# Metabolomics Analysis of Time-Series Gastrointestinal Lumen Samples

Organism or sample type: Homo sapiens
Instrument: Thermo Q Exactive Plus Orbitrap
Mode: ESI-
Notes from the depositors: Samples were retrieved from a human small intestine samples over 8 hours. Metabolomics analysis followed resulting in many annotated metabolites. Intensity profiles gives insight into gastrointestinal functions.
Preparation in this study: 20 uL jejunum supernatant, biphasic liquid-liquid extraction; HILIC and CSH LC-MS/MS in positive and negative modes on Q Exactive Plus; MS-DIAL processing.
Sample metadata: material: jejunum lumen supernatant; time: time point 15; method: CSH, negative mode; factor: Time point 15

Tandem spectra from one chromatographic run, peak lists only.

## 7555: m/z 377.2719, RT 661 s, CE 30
168.0191/20
196.9060/100
196.9283/33
241.1946/20
304.2191/27

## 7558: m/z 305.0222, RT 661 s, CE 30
141.0154/100
141.0511/5

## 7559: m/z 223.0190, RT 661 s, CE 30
99.0050/4
141.0154/100

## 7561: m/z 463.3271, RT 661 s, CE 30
82.9907/6
174.9911/8
203.0357/7
217.0022/100
217.0382/9
253.2076/4
403.3071/22

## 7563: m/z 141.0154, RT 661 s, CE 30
73.2286/100
88.3709/82

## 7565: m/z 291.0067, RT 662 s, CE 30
126.9997/100
141.0154/45
141.0517/4

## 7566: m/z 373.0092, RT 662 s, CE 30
126.9998/100
141.0155/72
209.0032/6
331.2678/13

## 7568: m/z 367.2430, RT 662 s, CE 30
131.1325/6
160.9757/9
174.9915/29
184.1370/6
201.1852/11
202.9864/100
217.0014/94
217.0380/9
339.0096/6

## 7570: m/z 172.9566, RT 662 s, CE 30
154.9458/100
172.9565/21

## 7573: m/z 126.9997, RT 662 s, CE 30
70.6461/97
79.6758/90
87.4060/100

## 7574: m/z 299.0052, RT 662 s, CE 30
174.9911/24
184.0421/6
185.0435/5
217.0019/100

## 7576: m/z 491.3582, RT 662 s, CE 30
70.0152/17
163.9372/17
176.9870/35
177.0252/17
203.0307/23
391.2348/100
409.2448/82
445.3523/24

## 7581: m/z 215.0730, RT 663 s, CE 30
92.0489/2
147.0996/4
149.1152/11
154.9459/41
172.9567/7
196.9933/6
215.0727/100

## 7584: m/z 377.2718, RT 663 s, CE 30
101.4489/12
121.4931/13
196.9221/100
205.2861/13
304.2097/15
352.7018/15

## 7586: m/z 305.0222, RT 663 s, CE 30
141.0154/100

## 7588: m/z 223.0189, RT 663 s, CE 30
99.0046/4
141.0154/100

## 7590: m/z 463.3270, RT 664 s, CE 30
174.9911/11
217.0020/100
217.0382/20
299.0038/11
304.2070/7
314.3587/7
331.2663/9
403.3060/49
427.8845/6

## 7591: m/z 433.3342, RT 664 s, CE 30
118.9679/100
136.5339/50
195.7959/68
203.0350/62
242.3902/55

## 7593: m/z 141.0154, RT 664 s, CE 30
72.1877/100
74.8715/99

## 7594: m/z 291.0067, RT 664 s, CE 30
126.9997/100
141.0154/46
198.0351/4

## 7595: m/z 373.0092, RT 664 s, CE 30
126.9998/100
141.0154/75
141.0519/7
197.8754/7
209.0030/5
331.2659/19

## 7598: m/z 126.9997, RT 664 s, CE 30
73.0723/100

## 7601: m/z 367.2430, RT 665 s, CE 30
160.9763/7
174.9916/25
196.8704/6
202.9862/100
203.0213/12
217.0017/71
232.0043/6
359.0140/6

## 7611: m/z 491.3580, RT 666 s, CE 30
82.8736/19
176.9878/36
242.1065/16
274.7808/17
391.2340/100
409.2463/71

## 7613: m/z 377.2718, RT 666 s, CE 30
88.8252/19
95.7801/22
108.1851/19
196.9047/50
196.9261/100
263.5789/22
304.2180/33

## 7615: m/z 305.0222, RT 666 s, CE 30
141.0154/100
141.0506/5

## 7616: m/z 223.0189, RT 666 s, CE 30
99.0049/5
141.0154/100

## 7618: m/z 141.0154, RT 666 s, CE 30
72.0871/85
99.2773/100
114.3278/84
137.7903/100

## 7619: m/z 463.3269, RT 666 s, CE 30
85.0099/4
174.9905/9
217.0019/100
245.2352/5
299.0062/7
331.2665/10
403.3054/34

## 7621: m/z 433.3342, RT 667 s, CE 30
124.9108/70
203.0385/94
225.8282/100
414.8299/100

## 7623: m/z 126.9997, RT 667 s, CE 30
94.7041/100

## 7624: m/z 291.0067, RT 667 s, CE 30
126.9997/100
141.0154/43

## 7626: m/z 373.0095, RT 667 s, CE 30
126.9998/100
141.0154/71
141.0518/5
209.0031/5
331.2664/15

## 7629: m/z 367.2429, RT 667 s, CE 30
164.9258/9
174.9914/12
193.0179/8
202.8422/9
202.9862/100
203.0207/9
217.0029/76
236.0499/8

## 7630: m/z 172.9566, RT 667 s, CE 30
154.9459/100
172.9566/21

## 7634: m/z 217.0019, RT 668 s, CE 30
174.9911/100
217.0020/77

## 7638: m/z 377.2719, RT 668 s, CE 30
84.3373/13
94.3765/13
100.5284/13
120.3691/14
196.9309/100
304.2083/26
375.6026/16

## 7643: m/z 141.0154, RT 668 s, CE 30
75.9771/93
76.4056/91
87.0350/96
87.1247/100
88.7067/97

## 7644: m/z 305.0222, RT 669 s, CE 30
141.0154/100
141.0501/4

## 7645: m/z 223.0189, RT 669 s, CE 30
99.0050/5
141.0154/100
141.0500/4

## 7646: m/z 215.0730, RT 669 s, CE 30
93.0520/2
147.0994/5
149.1151/13
154.9459/46
172.9570/7
196.9928/5
215.0727/100

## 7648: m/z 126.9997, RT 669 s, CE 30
71.6897/100
110.2055/95

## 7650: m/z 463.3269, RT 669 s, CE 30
72.8763/4
174.9914/7
217.0021/100
217.0383/7
238.1222/4
265.2805/5
304.2167/7
331.2689/8
388.8972/4
403.3062/34

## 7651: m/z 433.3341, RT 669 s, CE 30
116.8426/60
118.9682/100
161.9854/56
329.7602/64
382.8640/69

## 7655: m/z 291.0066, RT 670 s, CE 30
126.9997/100
127.0359/4
141.0155/44

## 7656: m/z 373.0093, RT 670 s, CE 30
126.9997/100
127.0359/4
141.0154/69
141.0519/4
209.0027/6
331.2657/11

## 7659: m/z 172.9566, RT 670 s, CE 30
154.9459/100
172.9566/19

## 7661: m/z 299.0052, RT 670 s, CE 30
174.9911/25
184.0422/7
185.0433/4
217.0019/100

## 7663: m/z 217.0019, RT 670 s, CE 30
132.9800/4
174.9911/100
217.0019/74

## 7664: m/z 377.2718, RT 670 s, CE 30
130.1896/74
200.0603/85
201.1944/100
217.5521/80
270.4092/71
315.1981/84

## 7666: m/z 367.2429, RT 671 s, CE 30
160.9756/8
174.9915/30
202.9861/100
217.0020/66
268.1028/5
288.2705/6
